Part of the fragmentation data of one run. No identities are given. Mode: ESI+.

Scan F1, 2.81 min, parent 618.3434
Mass | rel. int.
88.077 | 5
88.114 | 100
119.086 | 4
382.171 | 2
397.196 | 3
411.180 | 3
531.272 | 29
558.357 | 3
559.163 | 7

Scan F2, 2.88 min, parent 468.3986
Mass | rel. int.
85.030 | 2
89.061 | 2
133.086 | 3
177.109 | 2
283.175 | 19
294.316 | 1
296.322 | 2
405.369 | 5
409.330 | 3
415.356 | 6
433.365 | 9
450.316 | 1
451.359 | 6
468.398 | 100

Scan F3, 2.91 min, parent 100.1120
Mass | rel. int.
53.043 | 4
55.058 | 100
55.078 | 2
58.067 | 4
58.070 | 2
59.064 | 3
83.088 | 76
100.114 | 98

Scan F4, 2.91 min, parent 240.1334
Mass | rel. int.
84.087 | 13
85.041 | 33
127.085 | 53
128.049 | 3
139.085 | 8
149.019 | 16
157.978 | 4
158.013 | 6
180.977 | 8
180.983 | 12
198.086 | 8
198.131 | 15
223.113 | 6
240.135 | 100

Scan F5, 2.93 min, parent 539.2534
Mass | rel. int.
107.049 | 7
131.091 | 4
159.081 | 18
175.016 | 7
184.073 | 17
185.079 | 3
231.076 | 9
392.356 | 3
483.185 | 19
504.415 | 22
521.371 | 9
521.410 | 5
522.415 | 44
539.253 | 100

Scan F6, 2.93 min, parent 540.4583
Mass | rel. int.
215.179 | 5
237.185 | 9
251.198 | 31
327.191 | 5
361.312 | 7
451.385 | 5
459.416 | 28
469.401 | 38
487.398 | 16
487.421 | 32
505.421 | 100
523.256 | 7
523.427 | 72
540.456 | 49

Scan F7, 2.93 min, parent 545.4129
Mass | rel. int.
165.030 | 3
183.041 | 11
229.001 | 23
273.181 | 4
295.219 | 2
379.105 | 8
435.168 | 76
527.406 | 4
545.414 | 100

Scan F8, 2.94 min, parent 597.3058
Mass | rel. int.
59.063 | 9
219.176 | 3
455.133 | 21
537.272 | 10
544.481 | 2
561.372 | 2
561.484 | 4
562.487 | 15
579.432 | 2
579.470 | 3
579.492 | 5
580.489 | 4
597.304 | 100

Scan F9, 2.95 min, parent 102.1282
Mass | rel. int.
57.074 | 2
58.068 | 10
60.048 | 73
60.085 | 18
74.099 | 7
102.129 | 100

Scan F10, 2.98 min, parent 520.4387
Mass | rel. int.
184.073 | 35
239.166 | 6
279.230 | 8
296.228 | 8
304.232 | 7
443.398 | 8
457.397 | 8
467.383 | 39
485.375 | 8
485.387 | 10
485.402 | 21
503.271 | 8
503.302 | 19
503.409 | 100

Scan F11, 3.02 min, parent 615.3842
Mass | rel. int.
199.021 | 7
245.222 | 4
281.246 | 5
282.252 | 5
299.256 | 2
317.260 | 4
430.236 | 3
556.153 | 4
562.481 | 8
580.481 | 2
580.504 | 16
597.459 | 4
598.510 | 10
615.382 | 100

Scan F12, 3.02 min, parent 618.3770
Mass | rel. int.
88.079 | 3
88.113 | 28
184.073 | 5
185.074 | 2
229.001 | 2
340.255 | 1
435.168 | 6
531.274 | 9
545.281 | 4
559.168 | 5
559.367 | 1
573.330 | 1
601.338 | 1
618.370 | 100

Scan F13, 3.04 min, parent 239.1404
Mass | rel. int.
59.051 | 4
105.035 | 15
110.025 | 4
127.052 | 15
152.071 | 4
154.084 | 8
155.052 | 11
155.089 | 4
163.073 | 20
170.076 | 3
197.088 | 10
197.101 | 22
197.135 | 8
239.140 | 100

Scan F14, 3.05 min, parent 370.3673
Mass | rel. int.
88.076 | 14
88.113 | 100
151.147 | 3
293.241 | 3
325.287 | 6
329.200 | 5
329.240 | 75
335.289 | 6
335.330 | 7
353.275 | 9
353.291 | 4
353.310 | 4
353.346 | 13
370.368 | 35

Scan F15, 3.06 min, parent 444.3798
Mass | rel. int.
59.063 | 6
213.183 | 5
297.279 | 5
310.215 | 7
323.227 | 40
324.230 | 100
363.359 | 6
381.368 | 20
384.246 | 21
399.246 | 4
409.368 | 8
427.294 | 5
427.327 | 5
427.376 | 7

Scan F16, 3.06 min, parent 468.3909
Mass | rel. int.
89.061 | 9
133.084 | 8
283.174 | 42
307.247 | 19
367.268 | 11
367.287 | 8
405.366 | 17
408.301 | 5
415.335 | 4
415.364 | 7
427.311 | 4
433.365 | 15
451.376 | 10
468.389 | 100

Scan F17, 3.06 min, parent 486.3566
Mass | rel. int.
88.111 | 29
146.980 | 26
307.259 | 14
323.226 | 17
324.229 | 33
325.232 | 70
329.261 | 17
366.285 | 15
384.252 | 27
385.253 | 47
401.352 | 16
427.294 | 100
451.358 | 8
469.384 | 14

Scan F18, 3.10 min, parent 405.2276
Mass | rel. int.
323.224 | 100
341.230 | 4
345.187 | 2
345.208 | 2
345.224 | 2
364.245 | 9
364.258 | 4
405.226 | 58

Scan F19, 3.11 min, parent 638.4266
Mass | rel. int.
59.064 | 11
133.064 | 1
223.041 | 1
394.086 | 1
524.939 | 1
537.307 | 1
582.261 | 2
593.362 | 1
603.481 | 1
621.280 | 1
621.309 | 6
621.352 | 1
638.423 | 100

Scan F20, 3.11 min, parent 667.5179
Mass | rel. int.
309.207 | 21
323.225 | 55
341.233 | 2
383.247 | 7
607.492 | 52
625.505 | 2
667.514 | 100

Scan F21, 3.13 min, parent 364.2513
Mass | rel. int.
57.073 | 2
71.087 | 3
253.259 | 3
254.266 | 3
255.260 | 5
271.260 | 2
323.226 | 100
327.297 | 4
329.253 | 3
329.295 | 54
341.239 | 4
347.308 | 37
364.255 | 7

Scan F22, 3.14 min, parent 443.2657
Mass | rel. int.
309.209 | 36
323.225 | 100
383.247 | 26
443.263 | 36

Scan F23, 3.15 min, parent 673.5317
Mass | rel. int.
329.242 | 100
367.282 | 15
389.263 | 6
613.500 | 5
673.533 | 55

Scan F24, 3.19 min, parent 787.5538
Mass | rel. int.
184.073 | 3
309.209 | 19
383.246 | 8
401.255 | 4
443.265 | 100
503.198 | 2
635.492 | 6
653.500 | 8
667.513 | 12
727.536 | 31
787.558 | 88

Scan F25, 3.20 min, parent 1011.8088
Mass | rel. int.
309.207 | 4
401.254 | 2
635.489 | 3
653.503 | 3
667.515 | 92
727.534 | 11
1011.805 | 100

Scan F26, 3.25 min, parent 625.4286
Mass | rel. int.
165.090 | 4
166.092 | 2
431.385 | 3
432.390 | 12
521.205 | 2
563.184 | 1
563.212 | 1
565.231 | 1
565.258 | 2
565.354 | 6
589.385 | 1
608.420 | 4
608.486 | 1
625.432 | 100

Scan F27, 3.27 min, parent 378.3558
Mass | rel. int.
71.081 | 5
89.062 | 6
133.086 | 4
151.094 | 20
179.124 | 10
219.177 | 3
223.129 | 5
279.096 | 14
280.998 | 5
295.143 | 5
295.173 | 8
343.302 | 7
361.329 | 100
378.357 | 20

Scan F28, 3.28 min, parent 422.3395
Mass | rel. int.
113.001 | 12
142.027 | 27
149.033 | 5
169.024 | 28
300.995 | 5
320.178 | 5
322.151 | 5
381.199 | 7
387.330 | 7
387.352 | 4
404.357 | 13
405.158 | 4
405.355 | 17
422.336 | 100

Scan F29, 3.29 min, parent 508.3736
Mass | rel. int.
88.077 | 2
88.113 | 50
118.118 | 2
455.381 | 3
472.340 | 5
491.245 | 2
508.372 | 100

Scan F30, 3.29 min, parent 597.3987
Mass | rel. int.
203.145 | 3
219.174 | 100
526.473 | 2
544.486 | 3
562.482 | 17
580.390 | 3
580.501 | 7
597.403 | 58

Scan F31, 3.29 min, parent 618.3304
Mass | rel. int.
88.112 | 30
184.070 | 1
531.274 | 8
545.147 | 2
559.136 | 2
559.163 | 15
601.278 | 3
601.348 | 11
618.336 | 100

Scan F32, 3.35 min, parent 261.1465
Mass | rel. int.
98.975 | 100
99.979 | 35
140.002 | 12
141.004 | 14
158.997 | 64
159.993 | 9
160.005 | 18
160.028 | 9
201.054 | 12
201.062 | 18
220.022 | 8
220.103 | 10
244.120 | 11
244.154 | 11

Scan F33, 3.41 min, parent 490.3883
Mass | rel. int.
83.089 | 5
100.112 | 57
149.023 | 5
313.265 | 4
313.279 | 4
318.108 | 1
391.300 | 1
430.221 | 2
432.344 | 2
455.333 | 22
472.438 | 2
473.241 | 2
473.365 | 2
490.386 | 100

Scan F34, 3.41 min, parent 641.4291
Mass | rel. int.
219.175 | 100
250.165 | 7
425.316 | 2
581.248 | 11
582.382 | 12

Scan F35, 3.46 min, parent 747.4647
Mass | rel. int.
177.091 | 5
276.097 | 12
294.104 | 5
400.145 | 8
438.202 | 7
506.189 | 56
544.228 | 6
562.249 | 47
618.314 | 100
674.365 | 27
674.391 | 21
687.363 | 7
730.429 | 27
747.456 | 52

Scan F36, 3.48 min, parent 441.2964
Mass | rel. int.
88.114 | 9
101.111 | 2
294.136 | 1
315.156 | 3
323.230 | 2
353.359 | 2
354.316 | 2
383.298 | 4
383.314 | 7
405.241 | 3
406.320 | 3
406.387 | 4
424.385 | 2
441.297 | 100

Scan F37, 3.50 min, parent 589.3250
Mass | rel. int.
58.887 | 1
59.063 | 13
199.096 | 1
529.142 | 2
554.471 | 1
571.491 | 1
572.406 | 1
589.328 | 100

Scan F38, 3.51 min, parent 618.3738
Mass | rel. int.
88.076 | 1
88.113 | 20
359.164 | 2
455.337 | 1
531.273 | 2
546.157 | 1
558.154 | 1
558.181 | 3
559.174 | 10
601.384 | 1
601.484 | 2
603.158 | 2
616.185 | 2
618.378 | 100

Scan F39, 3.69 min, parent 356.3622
Mass | rel. int.
59.063 | 100
88.114 | 34
161.098 | 21
227.130 | 49
249.187 | 27
253.137 | 39
269.157 | 15
321.274 | 17
321.308 | 27
339.186 | 21
339.200 | 21
339.266 | 32
339.330 | 74
356.359 | 61

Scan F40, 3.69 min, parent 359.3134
Mass | rel. int.
88.113 | 8
95.089 | 5
111.118 | 13
153.066 | 12
220.912 | 11
229.041 | 6
230.038 | 6
256.968 | 18
267.269 | 6
299.316 | 3
341.306 | 100
342.097 | 91
359.313 | 77

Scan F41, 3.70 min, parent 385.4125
Mass | rel. int.
59.065 | 12
59.080 | 3
69.073 | 2
88.078 | 11
88.113 | 100
173.077 | 6
367.329 | 3
367.348 | 3
368.198 | 7
368.363 | 17
368.395 | 9
385.418 | 15

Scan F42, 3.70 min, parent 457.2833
Mass | rel. int.
59.065 | 2
88.108 | 2
155.033 | 3
289.108 | 2
323.224 | 29
337.252 | 2
345.151 | 3
345.169 | 9
345.932 | 3
397.259 | 4
397.293 | 19
401.220 | 60
416.274 | 2
457.286 | 100

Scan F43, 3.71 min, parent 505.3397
Mass | rel. int.
59.062 | 21
133.065 | 1
429.372 | 2
447.383 | 5
469.406 | 4
496.881 | 8
505.340 | 100

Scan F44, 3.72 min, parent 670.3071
Mass | rel. int.
329.084 | 3
541.145 | 6
541.165 | 8
597.218 | 34
597.294 | 4
653.282 | 100
653.363 | 48
670.309 | 34

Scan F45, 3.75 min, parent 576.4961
Mass | rel. int.
279.230 | 14
319.266 | 2
403.364 | 2
415.346 | 2
447.352 | 3
461.350 | 2
475.375 | 2
523.446 | 8
541.461 | 17
558.457 | 2
559.468 | 100
576.490 | 78

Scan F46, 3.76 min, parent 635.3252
Mass | rel. int.
219.172 | 5
279.105 | 3
361.089 | 4
523.186 | 10
523.212 | 9
573.187 | 8
579.259 | 20
597.405 | 5
597.457 | 2
599.446 | 2
617.161 | 3
618.162 | 3
618.189 | 7
635.324 | 100

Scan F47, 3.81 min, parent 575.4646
Mass | rel. int.
147.076 | 3
279.239 | 2
295.226 | 2
391.300 | 2
407.177 | 2
413.266 | 1
461.353 | 4
517.344 | 3
522.439 | 1
540.446 | 5
557.455 | 3
558.330 | 2
558.461 | 21
575.465 | 100

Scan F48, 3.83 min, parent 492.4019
Mass | rel. int.
100.109 | 3
101.119 | 4
102.129 | 100
163.014 | 3
251.044 | 7
307.115 | 11
363.169 | 22
419.234 | 24
430.834 | 3
433.264 | 7
475.275 | 6
475.299 | 38
492.406 | 60

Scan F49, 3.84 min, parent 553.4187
Mass | rel. int.
59.061 | 7
139.114 | 1
162.108 | 1
184.065 | 1
255.227 | 2
255.238 | 1
489.470 | 4
490.432 | 2
493.353 | 7
512.220 | 1
517.467 | 1
518.444 | 8
536.461 | 1
553.412 | 100

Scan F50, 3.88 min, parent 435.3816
Mass | rel. int.
100.125 | 5
127.081 | 8
165.028 | 9
183.040 | 30
229.004 | 11
352.159 | 13
352.190 | 22
389.377 | 23
400.354 | 19
417.377 | 45
418.158 | 100
418.343 | 9

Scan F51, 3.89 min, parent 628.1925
Mass | rel. int.
207.030 | 9
223.063 | 24
266.999 | 17
281.052 | 25
297.079 | 11
341.019 | 20
355.070 | 96
371.099 | 100
389.111 | 4
429.088 | 18
445.122 | 25
611.165 | 10
611.342 | 5
628.190 | 82

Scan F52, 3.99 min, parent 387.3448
Mass | rel. int.
57.075 | 5
85.068 | 36
131.080 | 8
151.154 | 5
173.135 | 22
198.905 | 8
215.137 | 11
269.109 | 7
327.065 | 10
328.181 | 12
339.329 | 11
369.335 | 100
370.224 | 8
370.345 | 11

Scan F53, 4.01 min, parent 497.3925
Mass | rel. int.
59.064 | 31
184.076 | 8
283.176 | 7
284.174 | 11
413.273 | 7
415.256 | 10
415.275 | 9
462.350 | 16
462.396 | 7
479.349 | 5
480.333 | 13
480.380 | 4
480.415 | 5
497.400 | 100

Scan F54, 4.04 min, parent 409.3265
Mass | rel. int.
71.089 | 5
113.133 | 2
114.137 | 2
149.023 | 100
150.027 | 49
167.034 | 17
168.037 | 9
262.153 | 4
279.156 | 6
280.162 | 10
349.274 | 2
392.288 | 89
409.328 | 81

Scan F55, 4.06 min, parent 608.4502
Mass | rel. int.
135.114 | 9
149.133 | 8
165.165 | 4
191.181 | 6
205.196 | 6
219.203 | 5
245.227 | 4
287.289 | 6
301.287 | 13
399.396 | 73
567.381 | 7
573.482 | 8
591.355 | 12
608.452 | 100

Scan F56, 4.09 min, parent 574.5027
Mass | rel. int.
205.191 | 4
265.252 | 3
283.263 | 3
311.290 | 3
367.360 | 3
401.416 | 11
419.423 | 43
437.434 | 100
465.428 | 49
521.455 | 11
533.342 | 5
539.463 | 30
557.469 | 89
574.496 | 46

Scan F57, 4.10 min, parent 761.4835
Mass | rel. int.
179.104 | 3
184.073 | 3
219.173 | 70
632.334 | 1
688.393 | 2
701.382 | 2
744.450 | 11
761.479 | 100

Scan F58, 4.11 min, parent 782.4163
Mass | rel. int.
184.073 | 14
392.313 | 1
593.510 | 2
599.491 | 3
678.135 | 1
720.393 | 2
722.267 | 1
722.318 | 1
723.490 | 3
738.383 | 1
764.488 | 2
764.512 | 3
765.512 | 1
782.407 | 100

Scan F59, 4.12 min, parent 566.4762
Mass | rel. int.
88.113 | 31
119.087 | 1
135.120 | 1
147.120 | 2
161.132 | 2
175.150 | 1
215.178 | 1
243.209 | 1
369.350 | 57
399.391 | 2
461.364 | 1
479.375 | 9
548.374 | 6
566.475 | 100

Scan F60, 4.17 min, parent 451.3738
Mass | rel. int.
59.062 | 26
60.063 | 5
60.083 | 11
88.109 | 5
149.026 | 7
153.132 | 16
207.175 | 4
221.189 | 6
244.992 | 6
281.249 | 49
391.203 | 10
391.234 | 10
410.295 | 10
451.369 | 100

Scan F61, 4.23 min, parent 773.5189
Mass | rel. int.
184.074 | 4
284.174 | 2
536.199 | 3
580.260 | 4
644.257 | 3
699.305 | 2
699.335 | 3
700.323 | 50
710.407 | 2
711.416 | 2
755.523 | 5
756.381 | 22
756.422 | 2
773.520 | 100

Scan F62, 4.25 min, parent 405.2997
Mass | rel. int.
57.072 | 8
71.088 | 11
85.103 | 3
113.130 | 3
127.146 | 7
149.023 | 35
237.233 | 3
261.146 | 4
275.165 | 7
279.161 | 8
322.165 | 3
364.275 | 3
388.319 | 4
405.297 | 100

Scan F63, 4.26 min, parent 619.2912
Mass | rel. int.
117.009 | 3
184.073 | 2
305.089 | 1
321.238 | 6
361.144 | 1
417.219 | 1
473.271 | 1
507.171 | 2
533.179 | 1
533.220 | 3
560.153 | 1
563.239 | 2
589.281 | 13
619.293 | 100

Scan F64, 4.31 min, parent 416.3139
Mass | rel. int.
88.113 | 19
107.051 | 8
135.080 | 47
147.115 | 5
191.142 | 31
193.120 | 17
199.075 | 5
247.207 | 13
249.184 | 9
287.163 | 38
299.164 | 5
343.230 | 42
399.249 | 41
416.314 | 100

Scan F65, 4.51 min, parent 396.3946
Mass | rel. int.
59.064 | 100
295.186 | 3
378.291 | 3
379.314 | 3
379.348 | 5
396.393 | 88

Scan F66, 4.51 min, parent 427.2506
Mass | rel. int.
88.113 | 3
89.114 | 3
164.985 | 13
179.000 | 16
192.973 | 1
194.994 | 3
195.113 | 2
247.061 | 8
261.073 | 1
261.091 | 1
344.985 | 1
410.393 | 1
410.413 | 2
427.253 | 100

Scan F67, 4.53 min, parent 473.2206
Mass | rel. int.
117.009 | 2
147.020 | 18
147.116 | 4
159.020 | 3
165.030 | 7
210.991 | 5
229.002 | 7
305.032 | 8
361.095 | 18
417.157 | 100
473.219 | 42

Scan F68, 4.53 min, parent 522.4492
Mass | rel. int.
88.109 | 10
88.115 | 21
98.987 | 5
132.114 | 3
132.138 | 100
184.071 | 39
416.277 | 27
487.377 | 31
489.405 | 21
505.359 | 5

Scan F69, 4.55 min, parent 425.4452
Mass | rel. int.
88.076 | 6
88.114 | 100
89.062 | 4
133.086 | 4
239.144 | 7
240.152 | 10
326.298 | 2
408.334 | 4
408.366 | 3

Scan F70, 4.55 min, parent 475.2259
Mass | rel. int.
147.020 | 5
147.119 | 2
148.024 | 3
149.026 | 2
165.030 | 2
279.115 | 2
305.032 | 2
307.038 | 2
362.101 | 5
363.102 | 8
417.159 | 7
418.161 | 28
419.164 | 100
475.224 | 66

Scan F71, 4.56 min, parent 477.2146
Mass | rel. int.
147.117 | 2
159.081 | 3
193.041 | 3
213.163 | 4
215.142 | 11
223.052 | 16
243.174 | 5
271.206 | 19
279.115 | 28
305.033 | 15
335.177 | 56
361.097 | 38
417.158 | 100
477.215 | 8

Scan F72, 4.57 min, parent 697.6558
Mass | rel. int.
74.094 | 8
184.074 | 52
360.322 | 100
513.433 | 10
513.457 | 15
514.446 | 92
514.481 | 5
577.419 | 21
594.163 | 32
637.374 | 11
637.450 | 44
638.158 | 36
638.430 | 72
638.456 | 30

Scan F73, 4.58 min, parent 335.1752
Mass | rel. int.
57.076 | 7
149.018 | 6
159.079 | 8
205.031 | 6
213.167 | 5
215.146 | 5
223.051 | 9
243.174 | 18
256.972 | 7
271.206 | 21
279.114 | 20
281.131 | 7
283.149 | 5
335.175 | 100

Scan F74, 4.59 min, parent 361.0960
Mass | rel. int.
91.053 | 17
128.953 | 8
141.070 | 6
163.068 | 20
164.080 | 14
223.053 | 23
228.994 | 6
238.857 | 8
240.997 | 11
279.111 | 23
279.124 | 8
298.943 | 6
305.036 | 22
361.094 | 100

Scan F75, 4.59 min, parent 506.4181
Mass | rel. int.
88.078 | 9
88.113 | 63
147.019 | 6
321.020 | 5
377.092 | 42
433.152 | 28
471.216 | 7
489.218 | 39
489.248 | 2
489.419 | 6
506.420 | 100

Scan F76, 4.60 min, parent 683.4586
Mass | rel. int.
59.064 | 6
335.177 | 2
454.130 | 2
455.130 | 4
510.183 | 6
511.198 | 9
566.244 | 6
622.311 | 15
623.317 | 44
624.311 | 3
643.286 | 5
663.260 | 4
666.357 | 3
683.459 | 100

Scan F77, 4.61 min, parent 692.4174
Mass | rel. int.
88.115 | 10
184.074 | 12
595.247 | 6
605.320 | 12
629.458 | 15
632.156 | 31
643.290 | 18
656.352 | 4
675.497 | 2
692.414 | 100

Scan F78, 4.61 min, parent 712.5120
Mass | rel. int.
88.114 | 33
89.116 | 4
89.121 | 4
104.114 | 2
509.184 | 5
621.303 | 32
621.332 | 10
623.306 | 8
643.293 | 11
653.409 | 4
668.306 | 8
668.436 | 6
694.362 | 43
712.510 | 100

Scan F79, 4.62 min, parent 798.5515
Mass | rel. int.
178.126 | 2
184.071 | 14
185.080 | 1
279.151 | 1
391.289 | 1
556.537 | 1
621.292 | 1
644.285 | 2
738.256 | 2
780.549 | 29
798.554 | 100

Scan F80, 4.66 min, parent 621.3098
Mass | rel. int.
215.142 | 5
223.051 | 12
241.062 | 2
243.174 | 2
271.205 | 12
279.113 | 15
297.124 | 2
335.176 | 17
397.059 | 5
433.152 | 6
453.120 | 22
509.182 | 56
565.244 | 42
621.305 | 100

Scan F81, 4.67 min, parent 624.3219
Mass | rel. int.
223.051 | 2
224.054 | 3
272.208 | 2
280.117 | 2
281.120 | 2
337.182 | 2
455.128 | 5
456.130 | 4
510.189 | 3
511.190 | 10
512.190 | 19
567.250 | 4
568.254 | 15
624.317 | 100

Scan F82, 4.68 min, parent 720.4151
Mass | rel. int.
83.087 | 1
100.113 | 11
184.074 | 1
509.181 | 1
621.304 | 11
720.413 | 100

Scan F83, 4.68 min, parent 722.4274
Mass | rel. int.
102.129 | 16
509.182 | 8
565.245 | 6
621.309 | 100
722.418 | 70

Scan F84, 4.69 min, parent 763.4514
Mass | rel. int.
142.134 | 2
143.117 | 57
143.154 | 100
184.070 | 3
616.173 | 3
621.307 | 7
643.270 | 3
643.294 | 13
703.298 | 56
704.287 | 2
719.301 | 5
721.301 | 5
722.239 | 7
722.263 | 6

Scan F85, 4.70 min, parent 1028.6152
Mass | rel. int.
391.282 | 2
509.182 | 5
565.244 | 8
621.307 | 100
638.334 | 39
1028.609 | 13

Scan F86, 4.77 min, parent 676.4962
Mass | rel. int.
184.073 | 28
557.163 | 1
616.176 | 25
659.347 | 1
676.490 | 100

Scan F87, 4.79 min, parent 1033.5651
Mass | rel. int.
413.266 | 50
643.292 | 84
1033.566 | 100

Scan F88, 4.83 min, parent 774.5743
Mass | rel. int.
184.072 | 100
502.329 | 9
520.336 | 17
623.337 | 9
643.292 | 6
712.380 | 4
714.428 | 6
756.511 | 4
756.548 | 23
756.589 | 5

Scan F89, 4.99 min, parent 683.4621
Mass | rel. int.
59.064 | 5
255.122 | 5
383.248 | 3
494.399 | 4
517.867 | 2
545.275 | 5
623.214 | 3
623.300 | 18
623.320 | 7
623.407 | 3
623.437 | 7
623.460 | 3
642.266 | 5
683.462 | 100

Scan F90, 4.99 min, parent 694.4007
Mass | rel. int.
74.099 | 10
579.534 | 40
677.437 | 1
694.397 | 100

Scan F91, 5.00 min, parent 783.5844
Mass | rel. int.
184.073 | 44
185.076 | 4
308.292 | 27
339.270 | 7
361.277 | 3
413.266 | 3
464.282 | 100
724.480 | 3
724.513 | 6
748.546 | 24
748.571 | 3
765.540 | 7
765.570 | 3
766.540 | 32

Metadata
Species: Homo sapiens
This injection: clinical group: Sudden Infant Death Syndrome; method: positive mode; material: postmortem serum
Study: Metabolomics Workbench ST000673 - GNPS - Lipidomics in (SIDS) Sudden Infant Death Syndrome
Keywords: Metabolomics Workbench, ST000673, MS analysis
